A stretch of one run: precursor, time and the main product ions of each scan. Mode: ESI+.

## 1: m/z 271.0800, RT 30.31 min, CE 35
strong (>30%): 252.971
medium (5-30%): 165.065 181.868 183.137 225.232 235.028 243.033

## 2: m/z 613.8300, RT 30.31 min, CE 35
strong (>30%): 570.628 592.650 595.445 596.156 596.975 597.823 600.955 602.258 603.966
medium (5-30%): 266.238 372.255 427.356 433.478 441.381 451.075 452.164 471.753 511.031 529.117 542.385 555.401 560.615 563.334 564.018 572.004 573.588 575.099 577.502 581.694 582.778 585.909 586.681 588.286 593.988 599.155 600.044

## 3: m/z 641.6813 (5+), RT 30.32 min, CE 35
strong (>30%): 624.648 631.481 724.716 746.448 890.677 1856.171 1932.333 1983.013
medium (5-30%): 312.379 594.353 598.293 614.359 625.361 629.237 630.627 632.202 702.983 708.504 713.075 715.635 717.347 719.896 742.916 745.845 754.091 758.775 759.378 760.956 768.241 891.695 1939.061 1950.105 1978.452 1988.645 1997.288 1997.959

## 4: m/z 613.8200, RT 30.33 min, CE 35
strong (>30%): 548.968 576.372 588.212 595.328 596.166 600.195 602.462 604.391
medium (5-30%): 250.738 393.001 413.423 433.055 451.329 452.079 477.843 487.474 488.403 508.568 527.493 541.016 553.260 554.880 557.142 559.983 563.659 565.732 567.787 572.761 573.650 585.845 587.069 590.800 597.592 601.525 605.319 608.328

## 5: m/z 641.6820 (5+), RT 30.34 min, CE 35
strong (>30%): 724.535 746.339 758.709 1955.180 1985.458
medium (5-30%): 587.985 594.563 598.493 604.701 616.668 624.397 628.438 629.252 629.936 630.632 631.548 676.813 708.515 711.642 712.643 715.823 720.252 721.191 725.481 732.945 742.926 748.069 750.209 754.294 774.380 891.002 891.936 961.213 977.973 1917.398 1979.571

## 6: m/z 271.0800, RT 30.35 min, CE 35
strong (>30%): 253.108
medium (5-30%): 165.095 193.044 225.037 235.122 243.054
weak (<5%): 183.017

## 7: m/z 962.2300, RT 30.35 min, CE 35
strong (>30%): 782.311 857.085 873.485 914.827 941.652
medium (5-30%): 419.277 441.491 551.416 557.402 620.878 631.180 682.967 683.703 716.216 739.201 799.423 821.156 835.631 885.458 925.587 926.223 926.919 939.705 944.680

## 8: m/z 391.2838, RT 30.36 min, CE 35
strong (>30%): 148.942 150.143 166.891 260.746 280.081 356.312 374.327
medium (5-30%): 110.884 167.957 197.132 212.905 224.986 229.168 243.103 258.090 263.957 266.111 279.180 285.792 291.980 296.254 308.298 328.351 333.183 342.232 344.000 350.125 355.243 362.736 369.983 370.941 375.288 380.072 382.989 383.935 384.707

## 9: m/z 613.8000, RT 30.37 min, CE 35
strong (>30%): 565.032 578.551 580.802 595.491 599.575 602.687 603.657 604.767 606.131
medium (5-30%): 314.240 371.910 412.176 427.493 450.944 452.381 477.352 514.186 524.199 533.007 536.969 557.481 569.147 570.334 571.340 572.268 573.334 577.409 579.422 584.247 586.043 586.832 592.770 596.201 598.424 600.465 601.539

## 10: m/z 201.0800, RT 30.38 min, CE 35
strong (>30%): 182.979
weak (<5%): 164.947

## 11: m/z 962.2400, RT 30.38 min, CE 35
strong (>30%): 708.651 849.493 850.747 857.616 926.380 940.515
medium (5-30%): 267.328 310.217 638.447 643.390 747.495 748.875 762.122 788.367 815.453 831.849 878.298 917.390 942.863 944.347

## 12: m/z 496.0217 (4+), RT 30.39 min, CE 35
strong (>30%): 617.293
medium (5-30%): 422.494 465.531 480.746 483.292 486.617 487.635 536.333 568.616 574.284 611.429 643.874 655.531 697.592
weak (<5%): 463.176 472.164 612.684

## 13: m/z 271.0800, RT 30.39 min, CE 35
strong (>30%): 252.968
medium (5-30%): 165.062 183.084 193.099 225.044 235.117 243.081
weak (<5%): 126.893

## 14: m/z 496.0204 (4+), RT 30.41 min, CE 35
strong (>30%): 617.332
medium (5-30%): 422.809 465.503 471.553 478.150 483.100 487.407 536.312 574.325 611.484 612.676 618.744 697.677 1929.898 1969.007
weak (<5%): 480.477 520.856 655.943 1934.890

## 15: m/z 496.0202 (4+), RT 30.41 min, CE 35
strong (>30%): 617.248
medium (5-30%): 422.498 463.169 465.423 480.468 483.074 487.637 536.198 574.184 611.332 612.519 618.175 655.613 697.705 1971.723 1984.425
weak (<5%): 472.358

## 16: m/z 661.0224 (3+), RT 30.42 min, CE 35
strong (>30%): 617.268 618.588 649.605 747.334 803.751 858.748 860.476 861.192 918.596 925.320 927.314 1921.748 1935.449 1940.805 1951.035
medium (5-30%): 456.362 489.216 512.212 574.467 633.598 638.706 643.547 650.443 651.969 652.617 757.147 804.563 843.354 849.939 862.016 919.660 926.194 928.156 1938.895 1956.519 1960.309

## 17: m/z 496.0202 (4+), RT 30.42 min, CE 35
strong (>30%): 617.433
medium (5-30%): 422.463 465.569 483.021 487.561 536.296 574.235 574.883 697.707 1897.720
weak (<5%): 463.435 483.678

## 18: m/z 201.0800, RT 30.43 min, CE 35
strong (>30%): 182.895

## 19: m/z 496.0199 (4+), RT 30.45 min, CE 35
strong (>30%): 617.366
medium (5-30%): 422.559 463.157 465.530 483.328 487.411 536.271 574.304 611.475 697.723
weak (<5%): 568.664 618.737

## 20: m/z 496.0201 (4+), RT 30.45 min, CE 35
strong (>30%): 617.248
medium (5-30%): 422.563 463.167 465.449 483.184 487.529 536.205 574.172 611.429 697.618 1943.485
weak (<5%): 455.783 476.147 486.608 612.786 618.413 1968.621 1972.767

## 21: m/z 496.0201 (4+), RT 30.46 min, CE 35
strong (>30%): 617.394
medium (5-30%): 422.454 463.089 465.539 483.196 487.429 536.298 574.360 611.609 618.672 655.931 697.442 698.130

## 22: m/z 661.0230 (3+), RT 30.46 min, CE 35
strong (>30%): 617.420 649.995 747.315 803.594 804.274 858.854 860.857 918.891 925.804 927.286 928.257
medium (5-30%): 489.296 520.656 574.506 588.434 611.984 612.961 618.450 619.298 633.551 634.883 643.121 646.808 652.098 698.039 753.992 850.472 851.706 859.683 861.700 918.003 925.046 942.657 1774.152 1890.141 1920.772

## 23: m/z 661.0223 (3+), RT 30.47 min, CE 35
strong (>30%): 617.242 747.174 803.818 860.893 918.474 925.318 927.358
medium (5-30%): 520.588 574.397 601.611 613.087 615.225 618.152 618.762 620.860 628.573 630.246 633.057 635.153 642.407 643.271 646.936 648.012 649.932 651.349 652.473 697.854 737.608 750.971 790.196 858.669 916.319 919.214 926.250 1918.654 1936.408

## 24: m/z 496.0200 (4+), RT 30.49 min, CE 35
strong (>30%): 617.511
medium (5-30%): 422.390 463.272 465.465 483.224 487.589 536.138 568.751 574.329 611.488 612.349 616.823 633.662 644.351 655.631 697.645 1960.869
weak (<5%): 542.518 1912.225

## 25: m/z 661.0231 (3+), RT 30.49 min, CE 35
strong (>30%): 520.579 617.256 618.760 649.785 747.189 803.603 804.289 858.586 861.420 918.045 919.054 925.305 927.060 927.728
medium (5-30%): 611.423 612.364 613.230 617.890 630.010 643.651 646.573 647.535 739.521 850.224 852.479 859.312 860.477 916.712 926.140 942.456 1800.112 1955.069 1958.359 1968.631 1971.204 1979.093

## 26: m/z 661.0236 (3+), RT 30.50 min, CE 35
strong (>30%): 617.403 618.511 649.580 747.385 803.551 859.139 861.177 925.470 927.303 1908.167 1936.867
medium (5-30%): 520.805 574.333 611.563 634.519 646.027 650.325 801.182 804.170 850.128 858.477 860.521 862.095 870.210 918.531 919.148 928.441 1870.602 1882.399 1888.463 1899.366 1924.130 1937.755 1950.676 1958.077 1961.378

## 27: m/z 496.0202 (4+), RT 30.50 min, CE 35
strong (>30%): 617.422
medium (5-30%): 422.516 465.562 483.164 487.530 536.327 574.320 611.520 612.777 697.708 1948.289
weak (<5%): 463.287 618.772 655.794

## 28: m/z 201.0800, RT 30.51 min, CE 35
strong (>30%): 183.004

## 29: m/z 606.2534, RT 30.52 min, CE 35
strong (>30%): 473.258
medium (5-30%): 361.229 374.229 456.201 571.427 588.354 589.358 595.899 597.617
weak (<5%): 578.984 590.947 593.833

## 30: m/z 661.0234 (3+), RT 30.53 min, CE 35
strong (>30%): 617.282 618.571 649.835 747.227 803.843 858.668 860.794 918.273 925.607 927.010 927.714
medium (5-30%): 520.731 568.709 574.491 611.587 612.554 613.195 632.959 643.507 645.906 646.611 651.851 697.511 738.361 739.939 802.797 831.596 850.433 861.829 916.845 919.156 942.451 1934.979 1938.132 1982.169 1982.992

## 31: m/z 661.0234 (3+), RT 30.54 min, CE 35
strong (>30%): 617.409 649.720 860.965 918.729 925.776 927.280 1951.153
medium (5-30%): 244.148 490.264 520.764 574.380 613.192 618.586 619.560 631.302 632.135 643.214 647.308 650.416 697.642 746.937 747.714 796.760 803.527 804.378 852.518 858.832 859.578 861.698 916.819 917.994 925.081 928.217 942.499 1912.112 1968.589

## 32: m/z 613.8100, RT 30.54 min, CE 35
strong (>30%): 572.286 577.296 596.525 597.623 603.205 603.943
medium (5-30%): 254.168 271.125 371.967 384.377 433.222 435.703 439.518 441.528 451.164 476.862 482.060 487.238 497.516 508.046 514.578 523.407 539.116 549.338 551.686 552.374 559.422 569.225 570.949 578.280 578.966 586.711 595.439 600.318 601.869 605.115

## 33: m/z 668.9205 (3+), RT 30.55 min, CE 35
strong (>30%): 636.306 650.938 796.168 1919.097 1941.833 1948.856 1949.474 1956.075 1959.778 1963.444 1985.264 1990.480
medium (5-30%): 625.841 626.835 633.020 658.046 658.707 706.397 773.689 780.008 810.109 834.781 860.373 881.414 908.980 910.683 920.875 925.371 953.743 1812.597 1943.628 1965.547 1983.366 1988.956 1991.528 1992.854

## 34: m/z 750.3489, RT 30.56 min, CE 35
strong (>30%): 696.381 732.228
medium (5-30%): 563.402 602.370 666.373 678.535 710.780 718.422 719.370 724.061 737.330

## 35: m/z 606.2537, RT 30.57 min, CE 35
strong (>30%): 374.171 473.225
medium (5-30%): 357.156 361.330 587.209 588.281 589.144 594.029 595.185 597.556
weak (<5%): 456.109 561.256 577.735

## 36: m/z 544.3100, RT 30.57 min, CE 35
strong (>30%): 374.289 398.268 507.804 523.366 525.951 526.998 533.300
medium (5-30%): 204.053 230.121 261.084 284.946 295.841 341.033 347.167 353.260 370.273 402.456 422.851 442.090 455.996 481.487 482.490 490.044 518.109 529.248 530.604 531.222 536.079 538.083
weak (<5%): 313.127 357.234 416.680 446.539 469.313

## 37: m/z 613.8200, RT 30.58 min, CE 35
strong (>30%): 536.286 551.906 565.447 569.980 575.312 577.151 578.141 582.301 586.771 592.833 593.945 594.951 595.862 596.695 597.977 598.741 599.495 600.253 601.181 603.833 604.643
medium (5-30%): 427.230 482.867 492.886 513.405 523.052 535.200 542.555 548.468 568.051 572.443 573.337 574.190 576.244 581.633 586.146

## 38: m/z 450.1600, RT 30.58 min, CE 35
strong (>30%): 271.138 334.981 432.245
medium (5-30%): 287.183 307.125 395.409 413.689 414.999 419.849 421.996 430.228 431.222 433.088 435.718 438.107 439.126 440.995 441.907
weak (<5%): 323.959 405.031 428.342

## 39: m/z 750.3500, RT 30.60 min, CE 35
strong (>30%): 696.285 732.351
medium (5-30%): 666.387 678.201 702.243 713.687 717.252 724.061 727.006 735.987 738.881
weak (<5%): 708.624

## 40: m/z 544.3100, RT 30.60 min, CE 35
strong (>30%): 261.058 374.228 398.313
medium (5-30%): 204.107 285.060 341.189 353.115 370.192 509.436 510.514 511.447 514.269 520.383 522.547 523.181 526.262 527.299 530.150 530.880 532.940 534.578
weak (<5%): 487.085 505.078 506.588

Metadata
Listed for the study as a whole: food metagenome, blank sample
Acquired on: LTQ-FT (Thermo Fisher Scientific)
Run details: organism: food metagenome; food: Bread
Study: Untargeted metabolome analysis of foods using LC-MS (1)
